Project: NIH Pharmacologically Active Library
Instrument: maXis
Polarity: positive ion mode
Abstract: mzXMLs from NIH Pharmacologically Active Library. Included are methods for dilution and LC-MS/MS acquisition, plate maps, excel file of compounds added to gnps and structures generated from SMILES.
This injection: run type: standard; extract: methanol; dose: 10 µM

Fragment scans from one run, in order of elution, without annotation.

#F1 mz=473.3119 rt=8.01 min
m/e|rel. int.
249.0703|100
361.1928|68
305.1297|53
173.0332|30
362.1992|30
171.0804|27
320.1106|27
306.1492|26
250.1742|25
150.0940|25
250.0707|25
415.2296|25
211.0855|24
294.1509|24
125.0543|23
471.4805|23
222.1003|22
470.7720|20
285.8033|20
458.2634|20
114.9229|19
417.3941|19
173.0620|18
312.7957|18
119.0909|18
305.0959|18
330.8793|18
155.0551|17
318.2864|17
147.1339|17
184.8917|17
213.0728|17
403.2473|17
268.1827|17
328.3318|17
109.0969|16

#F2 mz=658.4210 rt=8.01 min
m/e|rel. int.
658.4269|100
292.1529|39
598.4009|35
246.1505|30
274.1462|25
549.3474|22
179.0711|21
486.2821|20
228.1343|20
314.1421|19
437.2163|19
383.1357|17
219.1390|17
599.4056|16
256.1322|15
546.3078|15
150.1285|15
225.0783|15
550.3420|14
186.1307|13
487.3065|13
310.1776|12
257.1480|12
293.1587|11
343.1719|11
427.2682|11
314.1379|11
426.2556|11
655.9287|10
226.0808|10
607.3902|10
655.4595|10
185.1075|10
365.0752|10
286.1735|10
437.2411|10

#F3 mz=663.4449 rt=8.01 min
m/e|rel. int.
661.4634|100
495.2657|94
551.3296|54
549.3401|48
383.1386|43
439.2000|42
496.2659|42
659.4210|22
663.4388|19
151.0708|19
225.0772|18
497.2482|18
552.3256|17
437.2123|17
660.4644|16
607.3848|16
201.1411|15
265.9676|14
207.1012|14
328.0928|14
601.4508|14
272.1575|13
608.3932|13
660.4227|12
274.1500|12
325.0868|12
251.0470|12
632.6747|12
144.0431|11
207.0754|11
640.0756|11
307.1107|11
417.2152|11
195.2096|11
269.0569|11
327.0799|11

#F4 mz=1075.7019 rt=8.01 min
m/e|rel. int.
685.4353|100
686.4489|81
413.2708|72
414.2616|35
687.4454|31
413.3134|27
115.0574|26
211.0005|24
687.4359|24
411.8055|22
437.2697|21
420.8168|21
707.4177|20
764.6558|20
845.5764|20
442.9232|20
492.8110|19
688.4465|19
506.1017|19
574.3063|19
623.4121|19
837.3145|19
541.1250|18
717.5436|18
344.7838|18
430.1031|18
635.3660|18
898.5872|18
911.6049|18
661.3893|17
685.5460|17
874.0798|16
301.1421|16
687.4146|16
245.0598|16
412.3307|16

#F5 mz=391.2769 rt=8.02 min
m/e|rel. int.
149.0234|100
150.0259|17
195.0956|11
131.0722|10
219.8663|10
190.1647|10
314.1735|10
389.2411|10
120.0834|9
149.0473|9
150.0477|9
372.2750|9
151.0376|8
321.1869|8
332.2056|8
121.0295|8
184.8827|8
344.2812|8
157.0990|8
279.8851|8
151.0979|8
172.1076|8
279.1331|8
64.0095|7
175.1235|7
225.0375|7
75.8963|7
167.0355|7
143.0725|7
343.2037|7
245.2155|7
380.1504|7
79.9973|6
177.2263|6
269.1711|6
387.3752|6

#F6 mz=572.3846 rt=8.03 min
m/e|rel. int.
572.3888|100
248.1264|74
202.1229|51
266.1373|41
460.2615|26
512.3713|24
288.1178|21
203.1250|15
401.2540|15
175.1089|15
513.3801|15
400.2497|13
185.1183|13
192.1370|13
173.1562|11
217.0921|11
90.9799|11
267.1382|11
570.4703|11
231.1155|10
461.2679|10
159.8124|10
165.1264|9
186.0646|9
222.1417|9
251.1352|9
190.1263|9
209.0276|9
318.1762|9
219.0938|9
70.9108|9
125.0810|9
341.1881|9
119.0452|9
206.1227|9
358.8838|9

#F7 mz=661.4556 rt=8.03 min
m/e|rel. int.
658.4254|100
495.2646|95
549.3378|90
659.4324|66
439.1994|61
292.1541|57
246.1522|52
552.3366|49
598.4034|41
225.0764|41
179.0723|40
377.1956|39
274.1458|38
383.1364|38
496.2722|38
438.2273|35
202.1273|31
191.0716|28
599.4156|28
538.3951|27
550.3441|27
256.1211|26
486.2727|25
228.1434|24
384.1467|24
440.2100|24
547.3262|23
602.3774|23
200.1402|22
327.0785|22
374.1553|21
600.4233|21
551.3202|21
658.0967|21
153.1107|21
177.0912|21

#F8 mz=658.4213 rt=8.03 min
m/e|rel. int.
658.4259|100
274.1432|48
225.0755|46
598.4094|39
549.3369|36
246.1488|29
599.4134|26
179.0695|24
256.1313|24
228.1415|22
374.1597|21
426.2633|20
655.9234|19
292.1554|19
293.1601|18
437.2141|18
601.4402|17
229.1256|16
495.2669|16
403.2174|16
325.0915|16
247.1540|15
477.3241|15
547.2925|15
133.0805|15
391.0821|15
434.1762|15
550.3392|15
655.4076|15
216.9279|14
226.0830|14
269.1483|14
275.1470|14
439.2332|14
149.0619|14
349.8766|14

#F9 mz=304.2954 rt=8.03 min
m/e|rel. int.
91.0545|100
271.1405|25
177.1442|22
300.1308|22
120.0834|21
277.1613|21
213.2267|20
148.0818|20
248.1540|20
105.0766|19
288.2377|18
167.0690|18
212.2334|16
302.2815|16
59.9701|16
176.1416|16
284.1098|15
160.0691|14
212.8461|12
133.1058|11

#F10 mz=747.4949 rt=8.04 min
m/e|rel. int.
251.0914|100
709.3796|41
685.4800|33
745.5438|31
745.5015|28
710.3708|28
572.3992|27
625.4611|27
252.0925|26
205.0844|25
747.5028|24
684.5020|23
693.3546|22
711.3478|21
302.0856|19
234.0900|19
265.1048|18
108.0847|18
198.0592|18
272.1312|18
745.9810|18
745.1683|17
218.9141|17
413.2566|17
653.3231|17
171.0777|16
244.1383|16
638.3846|16
423.2168|16
161.0906|15
195.8107|15
255.1570|15
262.1478|15
292.1674|15
360.2160|15
269.1034|15

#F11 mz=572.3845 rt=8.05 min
m/e|rel. int.
572.3917|100
400.2451|44
202.1228|37
248.1282|34
460.2664|30
266.1416|28
288.1159|22
175.1094|20
512.3711|20
513.3753|18
249.1286|14
220.1325|12
230.1134|12
147.1172|11
348.1392|10
121.0635|9
461.2697|8
401.2491|8
317.1714|6
289.1233|6
231.1259|6
174.1267|6
569.4872|6
267.1442|5
149.0676|5
176.1169|5
364.6982|5
109.1027|5
249.0449|5
132.0468|5
203.1264|5
232.1296|5
245.1902|5
123.0656|5
215.2160|5
310.8410|5

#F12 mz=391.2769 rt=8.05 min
m/e|rel. int.
149.0226|100
141.1315|28
389.2542|20
279.1611|17
337.1936|17
285.1503|17
151.0194|16
315.1934|16
61.9419|16
231.1875|16
238.9228|16
135.9589|15
228.1380|15
273.2351|15
333.2035|15
150.0938|15
234.9858|15
165.0170|14
365.1963|14
150.0231|14
288.1866|14
389.2926|14
391.2817|13
119.0885|13
325.1293|13
240.1303|12
349.2620|11
345.1824|11
322.1359|10
266.1099|5
149.0714|5
147.9823|4

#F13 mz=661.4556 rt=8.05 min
m/e|rel. int.
661.4581|100
549.3409|35
495.2724|22
225.0709|18
658.4218|18
439.2054|18
551.3357|18
383.1427|17
437.2100|16
180.0690|15
659.4377|15
601.4403|12
550.3394|11
327.0803|10
602.4226|9
496.2637|9
659.4995|9
325.0837|8
197.0868|8
187.1192|8
90.9760|7
96.8936|7
598.3964|7
228.1393|7
573.7139|7
538.3866|7
219.1347|7
489.3048|7
489.3499|7
151.0781|7
283.0034|7
646.8600|7
174.1185|6
192.0741|6
246.1042|6
361.2352|6

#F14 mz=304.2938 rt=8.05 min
m/e|rel. int.
212.2386|100
82.0647|37
91.0533|36
287.1637|35
210.1337|34
175.1575|34
148.1033|33
125.9303|32
153.8700|32
145.0911|31
272.1242|30
288.1258|28
302.1993|28
173.1298|28
289.1368|28
260.1051|27
158.0983|26
134.9374|25
155.1813|25
133.9773|24
147.1022|23
133.0620|23
213.2322|23
242.1857|22
288.2677|22
204.1696|21
289.1707|21
146.0612|20
260.2464|20
285.1940|17
167.8233|15
174.1290|6
214.1138|5

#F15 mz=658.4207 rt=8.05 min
m/e|rel. int.
549.3314|100
246.1479|45
225.0734|39
495.2665|37
207.0650|33
151.0740|32
598.4041|28
256.1293|26
179.0737|24
219.1376|22
601.4576|22
658.4175|21
130.8852|19
437.2131|18
467.3141|18
147.0709|17
292.1516|17
229.1372|16
232.0996|16
183.1060|16
656.1161|16
118.0763|16
181.0702|15
245.1288|15
189.0511|15
438.1975|15
571.5087|15
314.1402|14
330.0522|14
443.2031|14
612.6392|14
375.2797|14
550.2975|14
124.0833|14
298.2472|14
571.3660|14

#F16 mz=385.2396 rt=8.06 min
m/e|rel. int.
160.9955|100
273.1204|71
102.0104|66
274.1197|37
302.7047|22
195.0731|19
185.1234|17
212.1393|16
211.0927|15
194.0958|15
203.0818|15
296.3254|15
341.2076|15
104.0060|14
162.9880|14
184.8879|14
221.1872|14
268.1757|14
382.3066|13
184.1093|12
282.2338|12
338.2837|12
383.2295|12
330.2816|12
188.1415|12
154.0997|11
343.2032|11
275.9726|11
220.8173|10
275.1103|10
364.2650|9
243.1282|9
299.7753|9
125.9929|8
214.1167|8
158.9653|7

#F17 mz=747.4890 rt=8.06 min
m/e|rel. int.
251.0905|100
709.3796|63
744.5417|57
745.5728|49
693.3508|47
575.3400|39
214.0574|38
711.3777|37
572.3990|36
686.4496|36
686.4692|35
744.4042|34
745.4940|33
471.1513|31
252.0939|31
531.1099|31
585.3763|31
174.1448|30
217.0859|29
119.0516|29
158.0357|27
328.1509|27
159.0758|27
174.1264|27
177.0623|27
312.1443|27
379.2148|27
487.1444|27
582.4809|27
676.3207|27
236.7526|26
486.3364|26
255.1534|26
744.1544|26
143.0818|25
510.2241|25

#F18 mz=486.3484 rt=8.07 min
m/e|rel. int.
486.3505|100
374.2293|60
262.1074|45
321.1161|22
374.4283|21
107.0895|20
211.1014|19
229.0981|19
165.1653|17
430.3461|17
183.0980|17
205.1093|17
373.9239|16
216.1808|16
330.8064|16
73.0978|16
301.0967|16
317.1258|16
135.1132|15
162.0670|15
210.1309|15
174.9074|15
177.0248|15
177.1255|15
277.1776|15
133.0965|14
262.8667|14
317.1932|14
262.8215|14
299.2071|14
375.2306|14
401.3425|14
285.8196|14
343.1701|14
484.2977|14
346.1668|13

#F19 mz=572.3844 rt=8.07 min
m/e|rel. int.
572.3887|100
248.1291|52
202.1191|51
460.2654|50
266.1350|36
247.1045|34
175.1069|29
461.3070|28
569.4718|28
569.4583|25
319.1814|25
400.2414|24
461.2724|23
416.1582|21
512.3642|21
203.0989|20
204.1413|19
135.0068|19
171.1166|18
218.0724|18
248.0927|18
331.2273|18
120.0636|17
270.1186|17
253.8802|17
98.0589|16
201.9772|16
231.1226|16
259.0117|16
267.1468|16
109.1030|15
121.0623|15
159.1185|15
174.1264|15
184.8879|15
203.1243|15

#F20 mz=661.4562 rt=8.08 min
m/e|rel. int.
661.4612|100
549.3438|32
225.0742|29
495.2643|21
601.4401|21
550.3624|16
226.0769|15
377.1870|15
151.0771|14
659.5116|12
179.0682|11
437.2157|11
602.4402|10
207.0671|10
550.3525|10
552.3383|10
550.3323|10
199.0911|9
659.4459|9
659.4228|8
494.5040|8
163.0770|8
265.0811|8
607.3962|8
435.2196|8
440.2068|8
489.3257|8
184.0688|7
117.0944|7
419.2131|7
204.9326|7
298.2164|7
532.2207|7
551.3275|7
252.8727|7
439.2003|7

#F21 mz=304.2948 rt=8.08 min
m/e|rel. int.
212.2355|100
121.0733|40
216.9892|40
144.0859|36
91.9392|35
238.1605|35
245.1217|35
247.1248|34
236.0489|32
289.1711|32
122.1180|29
91.0539|28
173.9820|28
161.9935|28
156.0852|26
184.1039|26
160.1143|26
173.1168|26
199.1557|26
204.8414|26
218.0989|24
143.0795|22
98.0687|20
262.1636|20
274.1605|20
130.0646|18
290.1803|18
148.9087|17
212.2713|16
214.1342|16
276.1513|16
274.1308|14
213.2381|11
212.7588|9
213.8955|8
235.8471|8

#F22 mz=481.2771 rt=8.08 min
m/e|rel. int.
481.2806|100
105.0683|39
121.1040|38
255.9330|38
69.0774|36
176.1070|36
420.9632|35
185.1343|34
177.1122|32
325.1868|31
160.0362|30
168.0426|30
220.1584|30
240.1211|30
133.0781|29
456.5133|29
172.1126|28
204.0986|28
222.1182|28
149.0982|27
285.0126|27
169.9418|26
213.1102|26
226.1673|26
393.1982|26
347.2601|26
148.1117|25
227.1891|25
469.2567|25
160.1093|24
156.1324|24
421.4411|24
464.2172|24
271.9011|23
294.1061|23
194.1125|21

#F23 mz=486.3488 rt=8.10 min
m/e|rel. int.
374.2293|100
265.0604|83
486.3520|59
375.2302|39
184.8865|39
109.1029|32
261.0660|29
377.1831|27
120.9725|26
224.0827|24
301.7877|24
351.0870|24
329.1684|23
378.2080|23
63.9377|23
262.1017|23
316.3039|23
93.0743|22
173.9951|22
309.8312|22
165.0016|22
95.0839|21
161.1383|21
134.9582|21
246.1042|21
211.1042|20
212.1176|20
272.1964|20
369.2200|20
432.3052|20
339.1737|20
162.0872|19
178.1148|19
94.0504|19
165.0911|19
284.8042|19

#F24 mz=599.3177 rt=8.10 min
m/e|rel. int.
599.3232|100
597.3877|10
101.1015|9
596.3843|8
597.5013|8
139.1100|7
597.3182|7
425.3869|7
117.0878|7
379.8005|6
584.4135|6
215.0584|6
369.4380|6
384.1963|6
133.0872|5
398.9017|5
413.2802|5
221.8240|5
462.2721|5
451.5172|5
535.3335|5
206.1223|5
229.1703|5
330.3358|5
501.2720|5
213.1101|5
219.1730|5
312.3271|5
474.0718|5
568.3346|5
365.2342|4
412.2046|4
447.2431|4
243.9451|4
266.1748|4
428.2715|4

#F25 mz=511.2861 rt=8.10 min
m/e|rel. int.
511.2901|100
442.9935|22
163.1426|20
389.7246|20
184.8932|19
114.0921|19
330.3213|18
484.7574|18
508.5764|18
495.3849|18
294.7992|17
199.0966|16
350.2111|16
331.3422|16
430.0280|16
375.1678|15
509.3836|15
266.7921|15
240.0069|14
509.2337|14
122.0937|14
336.7844|14
342.1309|14
469.3600|14
354.7922|13
445.6828|13
465.0364|13
319.8038|13
508.2208|13
283.7974|12
427.4728|12
424.8021|12
263.1183|11
351.3369|11
352.8046|10

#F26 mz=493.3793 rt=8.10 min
m/e|rel. int.
493.3855|100
381.2604|77
150.9704|33
377.1791|32
382.2601|32
106.0723|31
289.2823|31
193.0960|27
249.1076|27
269.1341|27
306.2471|27
96.1017|25
361.1490|25
129.9941|25
122.0585|24
137.1334|24
179.1789|24
264.8160|24
410.2591|24
450.2282|24
265.0622|23
490.4137|23
368.7383|23
419.1966|23
440.1703|23
184.8932|22
267.9442|22
270.1414|22
285.8161|22
396.3577|22
250.1580|21
307.8200|21
451.3184|21
480.8084|21
491.4145|21
262.0829|21

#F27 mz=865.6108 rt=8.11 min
m/e|rel. int.
865.6207|100
861.6390|15
788.8446|12
721.0974|11
534.6752|11
543.1259|11
179.0777|10
805.5065|10
863.2549|10
252.8916|10
628.7246|9
168.9960|9
794.5344|9
461.3995|9
661.4289|9
863.0444|9
614.7247|8
181.0835|8
320.8511|8
386.8498|8
197.9720|8
290.7500|8
698.9662|8
802.2955|8
828.8278|8
412.2490|7
506.3022|7
519.2598|7
562.3669|7
663.4062|7
830.0143|7
238.9073|7
554.3810|7
634.0760|7
654.8421|7
738.4913|7

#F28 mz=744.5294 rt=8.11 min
m/e|rel. int.
744.5392|100
742.4956|45
251.0920|45
684.4943|28
262.1470|27
206.0852|22
684.5310|22
643.9120|21
460.2538|21
502.1815|21
521.2982|20
131.0560|20
496.2402|20
484.8144|18
336.1601|18
188.1360|17
177.0904|17
180.9550|17
216.1372|17
260.1220|17
233.0827|17
290.1394|17
338.0640|17
489.3300|17
632.4155|17
458.1304|16
175.0731|16
182.0839|16
448.8103|16
685.4343|16
184.8987|16
287.1097|16
381.2371|16
489.1671|16
723.9597|16
205.0827|15

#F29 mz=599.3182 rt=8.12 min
m/e|rel. int.
599.3207|100
569.3787|22
133.9888|18
596.3777|18
337.0911|18
597.3328|17
205.0036|16
226.9400|16
233.1829|16
534.3391|15
181.7859|15
557.4264|15
271.1465|15
313.3338|14
509.2711|14
597.3866|14
311.2867|14
454.0327|14
542.2679|14
123.9370|13
172.1385|13
284.2770|13
440.1618|13
557.4734|13
375.1947|13
477.2361|13
597.5773|13
129.9895|13
283.2745|13
474.2840|13
596.5965|12
184.8878|12
224.8848|12
596.9077|12
486.9684|11
498.4061|11

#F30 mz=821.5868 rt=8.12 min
m/e|rel. int.
821.5889|100
801.0385|14
130.0849|11
340.8766|11
129.9853|10
166.1309|10
756.5136|10
158.9627|10
195.1452|9
254.1464|9
378.2775|9
396.1158|9
642.2512|9
727.3909|9
525.3549|9
389.1942|9
226.9430|8
229.7521|8
427.2422|8
626.4208|8
327.1815|8
753.4128|8
482.3719|8
817.9020|8
361.2094|8
408.2618|8
497.8464|8
504.2306|8
305.1506|8
337.0509|8
475.3119|8
593.3971|8
681.5323|8
401.9285|8
532.0182|8
598.3820|8

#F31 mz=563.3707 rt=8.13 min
m/e|rel. int.
563.3753|100
561.3892|26
135.1154|17
149.1369|15
412.1721|14
192.9383|14
351.2249|14
210.1307|13
515.3032|13
111.1288|13
521.3802|12
184.0605|12
237.1140|12
265.9669|12
294.8538|12
310.3142|12
350.2073|12
433.2325|11
282.2757|11
182.8986|10
350.2706|10
252.8735|10
281.2881|9
283.2705|9
202.1638|9
254.2194|9
365.3824|9
498.8016|9
542.1938|9
560.3749|9
226.1192|9
226.9478|9
282.3038|9
314.2787|9
449.2403|9
475.2859|9

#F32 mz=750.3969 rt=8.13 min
m/e|rel. int.
709.3829|100
710.3806|68
251.0939|32
711.3834|31
694.3566|29
693.3439|28
252.0927|25
205.0796|24
712.3801|22
747.4913|22
747.5409|19
693.3789|19
688.4922|18
139.1170|18
181.1022|17
132.0811|16
202.0789|15
233.0857|15
242.8551|15
279.0859|15
324.8420|15
209.1192|15
327.9236|15
444.2803|15
449.1475|15
496.3065|15
283.2711|14
447.2915|14
516.3494|14
703.4882|14
252.8756|14
265.1139|14
313.0414|14
324.1178|14
150.0986|13
361.2019|13

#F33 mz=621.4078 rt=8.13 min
m/e|rel. int.
619.4123|100
340.3476|56
339.1443|43
172.0759|40
158.9602|39
619.8724|37
191.1180|36
329.2043|36
575.3213|36
323.9458|35
414.9325|34
240.9587|34
457.0871|34
503.3193|34
378.1730|33
508.3149|33
155.9309|32
305.1682|32
570.3337|31
117.0878|31
579.3405|31
509.2532|30
538.0907|30
411.1504|29
473.3006|28
557.4640|28
568.9704|28
618.4363|28
242.9528|27
243.9668|27
410.1703|27
312.3024|27
537.3748|27
209.9663|26
333.9267|26
601.3751|26

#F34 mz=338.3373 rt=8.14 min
m/e|rel. int.
107.0833|100
121.1038|98
91.0538|93
135.1142|70
165.1832|61
93.0724|58
100.0748|58
184.8889|54
206.0967|54
201.0984|51
111.0743|49
199.0854|48
240.1488|48
254.1498|48
170.0948|46
130.1167|45
156.1398|45
123.1186|44
250.1077|44
256.2777|44
136.1145|43
125.1298|42
109.0406|41
149.1301|41
210.1308|40
212.1959|40
320.3451|39
211.1332|38
277.1344|38
125.0964|37
241.1616|37
294.1026|36
296.1233|36
338.3386|36
140.1001|35
264.2754|35

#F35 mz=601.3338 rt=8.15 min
m/e|rel. int.
601.3387|100
599.3292|11
311.2728|9
534.7214|8
407.3377|8
233.0828|7
506.3606|7
295.1172|7
401.2347|7
446.5321|7
229.1523|7
443.8025|7
549.4061|7
429.2360|7
255.2965|6
336.1529|6
357.2148|6
392.2396|6
598.3929|6
437.4312|6
491.0355|6
183.0575|6
598.4895|6
599.8049|6
562.1972|6
598.8784|6
245.1372|6
441.3237|6
581.3911|6
235.2514|5
579.8324|5
243.1376|5
311.1289|5
599.5125|5
133.0620|5
190.1288|5

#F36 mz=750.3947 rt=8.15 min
m/e|rel. int.
709.3776|100
710.3864|71
712.3835|36
711.3811|35
233.0812|26
693.3546|22
251.0912|21
694.3660|18
748.5130|17
184.8887|16
695.3237|13
147.0805|12
416.3490|12
667.5262|12
612.3979|11
464.2299|11
747.7042|10
635.3806|10
166.0874|10
279.0761|10
409.1594|10
324.1933|9
356.0947|9
613.4130|9
708.9525|9
122.1026|9
149.1006|9
537.3849|9
688.4871|9
693.6304|9
521.2302|9
748.5861|9
177.0910|9
358.2086|9
688.5226|8
206.0853|8

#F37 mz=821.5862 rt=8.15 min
m/e|rel. int.
821.5915|100
601.3218|22
184.8906|21
512.6773|18
226.9535|18
776.8495|18
265.9736|17
433.2701|17
199.0938|16
215.0876|16
642.4434|16
349.1058|15
479.7529|15
505.3355|15
801.4904|15
766.4497|15
819.1782|15
112.0245|14
280.9646|14
338.1043|14
479.2849|14
503.2616|14
116.0757|14
706.8025|14
736.0325|14
818.5417|14
243.9327|13
323.1620|13
249.1485|13
386.7834|13
215.1518|13
359.8718|13
446.2546|13
535.8818|13
537.4034|13
557.8357|13

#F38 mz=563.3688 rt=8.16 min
m/e|rel. int.
563.3770|100
561.3928|61
451.2990|28
155.9036|20
282.2727|19
184.8875|16
327.7544|16
255.1566|16
113.1099|15
489.4226|15
240.9576|15
137.1335|14
172.0891|14
343.1516|14
475.1777|14
310.3019|14
290.1530|14
399.3870|13
157.9857|13
309.3305|13
397.2141|13
419.6818|12
267.0166|12
158.9678|12
237.0743|11
281.1848|11
282.9799|11
355.0363|11
451.7880|11
560.3661|11
283.3015|11
384.2823|11
561.4954|11
304.8104|10
311.3115|10
412.9445|10

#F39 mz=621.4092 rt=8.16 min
m/e|rel. int.
619.4424|100
358.3631|79
168.9391|77
340.3598|75
229.1011|73
233.1983|71
409.1571|71
505.2903|71
108.0804|66
218.1576|66
235.9815|65
496.7770|65
139.0748|64
315.8829|60
582.5530|60
619.7340|58
164.0851|56
255.1503|55
299.0659|55
511.2632|55
198.9422|53
226.9521|53
283.7271|53
225.1178|52
362.2166|52
265.9671|51
529.3225|51
283.8444|49
323.9890|49
128.9479|47
388.3586|47
577.4098|47
618.4177|47
242.9641|45
443.2660|45
294.8574|44

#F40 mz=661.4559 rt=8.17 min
m/e|rel. int.
661.4645|100
225.0749|45
601.4448|26
489.3194|24
207.0659|24
179.0714|22
549.3426|17
161.0580|16
133.0646|14
490.3164|13
377.1924|13
226.0800|8
546.3549|8
602.4444|7
659.4639|7
189.0543|6
659.5151|6
105.0684|5
599.4247|5
551.3396|5
658.4976|5
600.4518|5
223.1461|4
304.1126|4
603.4725|4
491.3232|4
207.0349|4
495.2433|4
208.0714|4
135.0455|4
197.0814|4
243.0871|4
265.0691|4
550.3383|4
269.1493|4
151.0747|4
